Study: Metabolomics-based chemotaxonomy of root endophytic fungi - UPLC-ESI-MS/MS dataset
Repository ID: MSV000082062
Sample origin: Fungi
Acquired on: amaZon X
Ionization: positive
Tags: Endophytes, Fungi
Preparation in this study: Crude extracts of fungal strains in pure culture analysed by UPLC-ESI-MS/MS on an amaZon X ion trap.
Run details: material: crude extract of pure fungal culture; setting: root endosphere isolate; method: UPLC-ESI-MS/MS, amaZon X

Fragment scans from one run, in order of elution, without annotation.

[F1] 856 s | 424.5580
# mass|height
406.3528|100
407.3385|29
350.3720|15
296.3072|8
396.3934|6
351.3752|5
360.3748|5
408.3945|4
378.3919|3

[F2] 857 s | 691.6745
# mass|height
577.3287|100
463.2589|88
578.2860|25
464.2354|16
350.1785|14
365.1995|13
349.2019|12
563.2601|10
232.1002|8
579.3169|7
336.0869|5
564.2657|4
251.0710|4
479.2201|4
576.3281|4
477.2097|3
366.1250|3

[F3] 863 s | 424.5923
# mass|height
406.3648|100
407.3709|33
350.3550|15
396.4059|6
408.3964|6
351.3171|4
360.3667|3

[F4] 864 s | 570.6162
# mass|height
526.3221|100
552.3521|71
232.9905|63
230.9724|44
509.3464|36
527.3161|31
247.9617|25
230.0059|23
246.9475|22
553.3304|22
542.2678|22
554.3153|20
296.2609|17
510.2611|14
245.9933|14
294.2694|13
231.9742|12
274.0393|11
551.2927|11
258.0127|11
274.9039|11
535.2008|10

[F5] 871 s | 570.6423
# mass|height
554.2880|100
552.3359|51
526.3007|33
326.3380|24
553.3431|23
248.0230|22
233.0088|19
527.2706|18
247.0130|17
296.2455|17
524.3063|16
509.3374|16
535.3221|16
230.0170|15
551.3814|14
274.9422|13
230.9669|11
312.3499|10
246.0538|9
528.4407|9
536.3977|9
542.3971|9

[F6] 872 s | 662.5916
# mass|height
549.2460|100
336.1433|88
449.1937|34
550.2699|24
337.1843|18
218.0945|14
354.1279|14
450.2462|8
236.1399|5
467.2341|3
551.2220|3

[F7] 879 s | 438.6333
# mass|height
296.3227|100
392.3429|69
420.3192|21
297.3115|20
393.3220|19
421.3484|12
322.3368|10
160.0206|9
186.0313|6
314.3610|5
140.0742|5
418.3993|4
374.3399|4
324.2885|4
350.2628|4
336.2761|4
298.3022|4
364.2986|4
309.2300|3
410.3637|3
266.2606|3
141.9749|3

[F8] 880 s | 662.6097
# mass|height
549.2489|100
336.1536|90
449.2393|32
550.2186|21
337.1615|20
218.0709|15
354.1562|8
450.2481|7
338.1880|4
355.1004|4
236.1087|3
551.3022|3

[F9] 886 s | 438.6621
# mass|height
296.3040|100
392.3467|83
420.3298|57
394.3491|42
421.2612|41
393.3148|38
410.3557|35
324.3632|35
297.3511|31
422.3364|29
374.3896|28
338.2664|27
142.0073|24
396.3088|22
160.0097|22
185.9683|19
382.3618|15
322.2382|14
366.1714|12
411.3930|12
412.3374|12
380.3543|11

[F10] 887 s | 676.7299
# mass|height
563.2745|100
336.1694|76
562.3141|56
448.2608|54
350.1649|47
549.2657|33
463.2357|26
449.2272|26
564.2386|22
337.1593|20
674.5237|16
218.0940|14
550.3058|11
351.2370|9
354.1049|9
232.1089|9
648.3721|8
464.2617|7
368.2063|7
577.2784|7
349.2242|6
565.3082|5

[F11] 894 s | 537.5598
# mass|height
255.0895|100
296.2572|14
256.1050|10
197.0750|9
520.4389|6
471.4346|5
518.3326|5
213.0838|5
297.2685|4
479.4619|3
504.2777|3

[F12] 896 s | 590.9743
# mass|height
544.4203|100
312.3233|84
574.2714|48
338.3250|48
572.6060|47
545.4778|31
573.6201|30
420.3009|27
294.3006|21
296.3345|20
558.3600|16
589.3035|13
520.5503|13
324.3062|13
546.3312|12
313.3492|12
571.2726|11
339.3730|11
570.4148|9
297.3088|8
548.2312|8
333.1158|8

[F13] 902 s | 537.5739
# mass|height
255.1338|100
518.3937|16
197.0663|13
519.4843|11
520.4263|9
324.3475|9
521.3835|8
213.0761|7
504.3637|7
477.2587|6
464.3647|5
256.0009|5
505.4013|5
471.2270|5
469.2323|4
392.3571|4
479.3264|4
253.0791|3
259.1640|3
520.5693|3
481.3794|3
328.2413|3

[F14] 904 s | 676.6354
# mass|height
563.2740|100
336.1549|72
562.3036|63
448.3021|54
350.1886|50
549.2684|46
463.2367|30
564.2349|23
449.2294|23
232.1319|13
337.1489|12
351.1365|9
464.2214|9
349.1847|9
577.3695|8
354.1188|8
550.2909|8
218.1293|8
368.2001|7
467.2974|5
352.1245|5
565.1545|4

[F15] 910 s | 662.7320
# mass|height
549.2509|100
336.1705|87
449.2012|35
550.2466|23
337.1745|15
354.1407|11
218.1132|9
236.0915|6
551.1990|5
450.2309|5
489.3638|4

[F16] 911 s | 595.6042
# mass|height
313.1602|100
255.1168|35
314.1478|16
271.1300|11
213.0025|3

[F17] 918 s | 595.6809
# mass|height
313.1501|100
255.1527|26
271.1016|17
314.1262|9
577.2395|7
422.3224|4
537.3314|4
272.0901|3
213.0544|3

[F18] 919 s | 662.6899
# mass|height
336.1496|100
549.2833|100
551.2869|93
495.2705|52
607.2926|50
449.2173|32
550.2940|23
552.2859|21
496.2678|20
337.1485|16
354.1318|12
218.0732|11
450.2634|7
489.3905|6
608.2871|5
236.1027|3
467.2955|3

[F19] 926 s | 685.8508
# mass|height
640.2954|100
641.3471|21
196.0803|11
662.7414|7
527.2694|6
348.2083|6
667.8973|5
667.2477|4
642.2178|4
599.3265|3
668.5824|3
495.2759|3
214.1572|3

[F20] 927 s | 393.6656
# mass|height
268.1484|100
269.1504|37
267.1756|19
335.1836|15
309.2352|7
199.1490|7
375.2689|7
251.1786|6
270.1609|6
211.1379|5
336.2090|5
323.2454|5
134.1272|5
253.0866|4
225.1618|4
283.1835|4
265.2205|3
223.1234|3
249.1773|3

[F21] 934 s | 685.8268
# mass|height
640.3439|100
641.3411|44
427.2379|13
214.0751|10
196.1647|9
476.3829|8
599.1927|8
668.3416|7
642.3314|6
568.3342|4
387.2103|3

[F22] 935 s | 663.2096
# mass|height
549.2802|100
336.1583|96
551.3115|68
607.3080|60
449.2224|30
550.2800|25
495.2685|22
608.3090|20
496.2610|16
552.2004|15
337.1495|12
218.1523|9
454.4181|9
354.1794|7
450.2278|7
552.3512|5
236.1647|5

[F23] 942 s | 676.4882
# mass|height
563.2712|100
336.1561|94
350.1625|53
549.2660|45
448.2813|42
463.2396|41
562.3087|38
449.2414|20
564.2500|19
337.1608|17
354.1450|15
351.2231|12
464.2537|9
232.1357|9
218.1174|8
550.3596|7
577.2998|7
430.1865|6
236.0869|5
349.1840|5
450.2399|5
440.4507|5

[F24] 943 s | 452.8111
# mass|height
434.3864|100
380.3275|49
368.4088|48
312.3274|43
435.3713|31
436.4424|29
350.3978|28
296.2896|28
324.2781|26
381.3652|25
410.3639|24
424.3134|18
396.3131|16
378.4532|15
369.4330|13
392.3329|13
351.4177|10
406.3687|10
239.0988|10
422.3483|10
340.3204|9
313.2313|9

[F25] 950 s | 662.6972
# mass|height
336.1308|100
549.2546|94
449.2213|30
550.2153|23
337.1569|14
218.0952|11
551.2734|9
354.1749|7
607.3112|6
450.1870|5

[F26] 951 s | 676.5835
# mass|height
563.2302|100
336.1525|83
350.1373|56
549.2640|43
562.2758|39
463.2580|38
448.2455|38
449.2278|26
564.2524|25
337.1341|19
218.1239|12
232.0926|12
550.2303|11
464.2916|10
351.1526|10
354.1528|9
577.2578|8
450.2956|6
368.2516|5
641.0440|4
591.1705|4
657.4469|4

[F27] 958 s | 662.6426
# mass|height
549.2593|100
336.1658|96
449.2313|33
550.2552|26
337.1814|21
218.1178|12
551.2805|10
354.1659|9
450.2452|7
236.1176|4

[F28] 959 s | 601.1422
# mass|height
599.2632|100
349.1151|14
584.4991|5

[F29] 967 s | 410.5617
# mass|height
368.3913|100
350.3427|51
338.3258|37
392.2913|29
351.3741|27
393.3209|23
394.3912|14
224.1198|12
296.2795|11
324.2798|10
283.2679|9
339.3003|8
364.2598|6
391.4073|6
309.3558|5
274.0530|5
355.2898|5
390.2100|5
337.0532|4
287.2751|4
382.1942|4
171.0509|4

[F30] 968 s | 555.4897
# mass|height
519.3715|100
461.3330|28
520.3874|28
462.3932|5
521.3945|5
237.1097|4
511.1762|4
273.0693|3

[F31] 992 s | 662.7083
# mass|height
549.2555|100
336.1223|74
449.2298|33
550.2277|25
337.1372|21
354.1458|10
218.1117|9
450.1798|5
236.0697|5
551.2017|4
467.3011|4

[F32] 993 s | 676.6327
# mass|height
563.2780|100
336.1712|77
549.2675|50
350.1627|47
562.3142|41
448.2450|36
463.2386|30
449.2602|28
564.2253|21
550.2872|16
337.1334|15
351.1891|11
232.1530|9
464.2404|9
218.0443|8
450.2638|7
236.0678|6
354.0858|5
481.3455|5
641.0591|4
338.1118|4
565.2132|4

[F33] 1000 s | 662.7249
# mass|height
549.2585|100
336.1498|71
449.2357|24
337.1724|17
550.2262|17
218.1035|11
354.1320|10
450.2011|6
551.2822|5
236.0680|4

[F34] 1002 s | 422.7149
# mass|height
336.2439|100
337.2511|43
134.1312|24
296.2430|13
148.0985|13
322.2574|11
350.2721|10
338.2432|8
351.2744|7
195.1111|3
377.1527|3
120.1315|3

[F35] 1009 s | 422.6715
# mass|height
336.2495|100
337.2445|30
350.2361|14
134.1027|13
148.1001|12
351.2601|8
322.2448|7
296.2890|4
338.2602|4
195.0724|3
162.1155|3
323.2801|3

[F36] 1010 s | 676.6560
# mass|height
563.2377|100
336.1006|82
350.1514|53
448.2703|47
549.2412|45
562.3019|44
463.2349|24
564.2515|23
449.2473|22
337.1334|16
218.0859|14
354.1632|9
232.1190|9
351.2311|9
464.1956|7
550.2853|7
368.1861|7
450.2695|5
577.3053|5
565.1718|5
338.1415|4
591.2842|4

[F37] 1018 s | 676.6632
# mass|height
563.2699|100
336.1243|73
350.1697|51
549.2598|41
562.3206|40
448.2404|35
449.2596|33
564.3353|24
463.2348|23
218.0424|13
550.2755|11
337.1115|10
232.1008|9
351.1800|9
354.0973|7
352.1357|4
565.3373|4
368.1721|4
236.1023|3
464.2509|3
648.4285|3
591.3021|3

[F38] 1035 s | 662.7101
# mass|height
549.2488|100
336.1229|91
550.1838|25
449.2182|25
218.1308|17
337.1203|15
354.1580|9
450.2217|8
467.2629|6
551.2532|4
338.1830|3

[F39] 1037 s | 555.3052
# mass|height
538.4493|100
392.4476|64
393.3921|29
539.0441|28
511.2589|24
371.1456|24
535.3423|24
311.2846|18
537.3846|17
327.1079|15
283.1100|13
536.3689|13
553.1753|13
497.3930|11
538.1553|11
411.3031|11
394.3347|11
510.3112|10
484.5889|10
512.2847|9
425.2659|9
264.2365|8

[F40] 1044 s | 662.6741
# mass|height
549.2490|100
336.1322|96
449.2415|31
550.2487|21
337.1320|18
218.0757|12
551.2969|9
354.1536|8
450.2423|7
338.1720|5
236.1207|4

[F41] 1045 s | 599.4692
# mass|height
582.4369|100
371.1801|94
581.0964|84
555.1868|80
343.1479|75
527.3254|68
583.5966|63
324.3008|57
415.1918|53
467.1712|52
537.1343|49
539.4160|47
444.8032|42
454.2461|42
350.2116|39
294.6786|37
538.8665|34
547.9595|34
175.2093|32
532.2102|30
531.4379|29
356.2728|28

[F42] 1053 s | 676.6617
# mass|height
563.2701|100
336.1273|81
350.1436|46
549.2333|33
448.2642|33
562.2799|25
463.2252|25
449.2546|24
564.2583|21
354.1581|13
337.1443|13
218.0901|11
464.2738|10
351.1826|9
550.2728|8
232.1620|6
368.0886|4
591.2560|4
565.2679|4
631.3854|4
577.2701|4
233.0878|4

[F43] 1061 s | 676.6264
# mass|height
563.2751|100
336.1388|76
350.1620|63
562.2949|46
549.2743|43
463.2705|36
564.2928|30
656.5027|28
337.1212|24
449.2610|23
448.2436|23
218.0896|16
351.1631|12
232.0959|9
638.4883|8
354.1281|7
352.1501|7
464.2888|7
657.5925|7
550.2404|7
658.3810|5
657.3461|5

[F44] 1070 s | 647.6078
# mass|height
441.2788|100
385.2102|35
591.3569|34
442.2314|22
329.1429|17
347.1391|16
291.0472|13
616.5065|13
643.2364|12
592.3351|10
234.9889|10
535.3235|9
630.5062|9
628.5944|7
386.2023|7
348.1354|7
273.0981|6
627.3286|6
403.2582|6
367.1037|6
617.4055|6
593.3247|6

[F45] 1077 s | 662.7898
# mass|height
549.2697|100
336.1371|83
449.2258|36
551.2310|27
550.2251|21
337.1569|20
607.3093|17
495.2331|11
354.1307|9
218.0903|9
552.2443|7
450.2669|6
496.2424|4
646.2560|4
338.1730|3

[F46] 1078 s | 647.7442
# mass|height
441.2437|100
591.3188|43
385.2306|34
442.2503|23
592.3752|21
329.1277|19
291.1036|16
347.2003|14
386.2069|12
234.9972|11
616.4195|9
535.2492|7
443.2803|5
330.1301|5
273.0782|4
348.2125|4
403.1679|4
292.1165|4
423.1186|4
629.4440|3
630.4625|3
628.4292|3

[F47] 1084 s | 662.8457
# mass|height
549.2458|100
336.1217|85
551.2643|47
607.3579|34
449.2318|32
550.2459|29
337.1252|21
495.2385|18
552.2590|13
354.1214|12
218.0626|10
496.2631|8
640.3386|6
236.0624|5
608.3490|5
450.2383|5
467.2585|5
355.2197|3

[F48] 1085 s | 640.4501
# mass|height
196.0740|100
527.2344|42
214.0333|29
427.2209|24
620.6456|12
528.1744|9
196.9961|9
622.2709|8
186.1653|8
456.3031|7
428.1999|7
612.2234|7
623.1929|6
534.0220|6
268.1733|6
613.2444|6
284.1789|6
487.5228|6
529.2571|5
621.4822|5
313.9426|5
554.4904|5

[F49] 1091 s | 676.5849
# mass|height
563.2590|100
336.1386|96
350.1733|85
564.2554|47
463.2057|37
562.2770|34
549.2439|27
449.1960|21
337.1592|18
653.9989|17
354.1976|16
464.2206|13
550.1890|13
448.2076|12
218.1024|10
549.4067|10
656.4743|10
660.6042|10
368.1378|10
659.2169|8
627.9283|8
569.2096|7

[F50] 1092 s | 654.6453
# mass|height
210.1317|100
445.2811|73
196.1264|40
214.1759|35
446.2499|23
447.3847|12
641.3508|12
211.1722|10
282.2903|10
456.2819|10
399.1469|10
634.1010|10
639.4692|9
637.4943|9
527.2681|9
640.2211|9
427.2332|8
635.4919|8
341.2366|8
651.4451|8
346.2802|8
608.5081|7

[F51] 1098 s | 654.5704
# mass|height
210.1186|100
445.1844|43
214.0947|38
588.7334|24
196.0910|19
542.2625|17
211.0982|17
573.3142|16
626.2822|16
553.7185|14
541.1740|14
639.3217|12
441.2807|11
447.3302|10
515.5463|10
541.3632|9
634.4401|9
347.2116|9
227.9918|9
446.2059|9
456.2362|8
313.0604|8

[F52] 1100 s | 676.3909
# mass|height
563.2469|100
336.1512|94
350.1152|76
549.2563|54
463.2653|48
337.1218|32
449.2137|31
564.2880|27
658.6614|18
565.3364|17
351.2502|15
663.2456|14
562.2809|13
335.1019|13
293.0224|11
481.3049|11
657.2375|11
354.0541|10
448.2896|9
653.3968|9
218.0748|9
576.2939|9

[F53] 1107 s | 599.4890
# mass|height
550.9602|100
528.1177|99
576.8056|98
555.2393|92
584.7746|89
301.1052|70
557.4989|69
525.5530|67
561.8468|65
503.9754|62
597.5850|61
435.9914|60
548.9913|58
580.0786|57
539.5218|54
571.0536|52
479.9907|51
556.1718|51
520.0217|49
536.0300|48
244.0843|47
568.1785|45

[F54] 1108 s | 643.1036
# mass|height
196.1281|100
197.0388|33
214.0770|32
625.2319|28
641.3514|26
624.2366|26
582.4188|26
599.2375|25
542.4738|24
528.3780|22
619.1395|21
551.9882|21
639.9304|21
442.0234|21
427.2727|16
583.1170|16
629.1046|15
444.9911|15
613.2198|15
606.1141|14
628.7405|14
215.0412|14

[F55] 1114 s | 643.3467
# mass|height
196.0648|100
581.2424|83
612.4520|82
542.6557|82
197.1034|79
611.3344|70
640.3649|65
618.0024|57
529.3657|53
599.1768|53
632.8978|45
527.2341|42
564.4282|40
637.7682|38
598.6786|37
625.2863|36
549.6501|36
214.0598|34
563.8446|34
624.1875|32
417.0252|29
498.4593|28

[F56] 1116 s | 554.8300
# mass|height
455.2212|100
362.8382|66
538.9240|54
497.0193|47
511.2411|43
495.7810|43
361.8991|39
513.1158|39
508.6785|38
552.6982|35
453.2092|30
533.3370|30
544.6780|30
534.8345|29
523.1469|26
512.2207|23
365.1157|23
533.8676|22
492.4634|20
527.7102|20
509.7094|19
210.0840|19

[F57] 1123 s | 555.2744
# mass|height
361.8515|100
552.7078|50
535.1846|49
538.5886|47
508.8771|46
455.2210|39
497.0466|39
510.0177|38
493.8678|36
289.0218|35
536.0461|34
525.5955|33
526.6155|33
538.3048|32
539.0291|31
396.0531|30
479.2410|29
494.9467|28
546.8966|27
532.6489|27
510.6014|27
480.1422|26

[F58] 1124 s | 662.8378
# mass|height
549.2230|100
336.1231|66
551.2666|58
607.2814|40
495.2644|34
449.2491|26
552.2712|18
550.2107|18
337.1553|17
218.1015|9
594.2733|9
496.1641|9
646.3168|9
551.7560|7
647.1877|7
334.1750|7
595.0236|6
657.5848|6
543.4387|6
608.4402|5
617.5763|5
608.1664|4

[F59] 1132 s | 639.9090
# mass|height
621.2495|100
622.2801|33
196.1377|15
623.3062|9
527.2131|7
214.1092|7
427.1874|6
264.7520|3
600.7147|3

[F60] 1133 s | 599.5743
# mass|height
581.1605|100
558.7012|76
555.2286|74
423.1451|65
582.7489|63
245.1469|56
403.6638|55
575.6598|52
545.0278|52
557.6483|51
567.9908|49
493.2737|48
495.5858|45
535.9916|43
576.4303|43
471.5603|42
581.5302|40
507.6771|39
388.4621|37
552.1439|36
553.4606|35
504.8074|35

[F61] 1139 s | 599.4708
# mass|height
542.1467|100
468.3343|91
552.0790|87
556.1149|82
191.0216|77
581.5150|71
579.9276|69
560.6424|66
582.3030|56
511.1806|52
555.3056|51
538.6787|50
554.8542|50
591.7737|48
302.8654|48
572.4595|44
581.1903|44
575.6785|44
552.6708|43
576.6165|42
532.5532|42
507.9919|41

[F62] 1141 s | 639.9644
# mass|height
621.2626|100
622.2795|41
196.1161|27
527.2555|12
214.1236|8
427.2386|7
623.2566|5
592.6411|5
612.2872|3
261.0359|3
471.0918|3

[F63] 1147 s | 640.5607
# mass|height
196.0977|100
214.0657|61
527.2786|26
427.2049|26
528.2635|15
612.3058|11
210.1153|8
186.0923|6
414.2153|6
197.1234|6
428.2653|6
215.0551|5
512.4649|5
314.1923|4
442.0585|4
541.1462|4
611.9285|3
216.0225|3
622.2967|3
613.2341|3
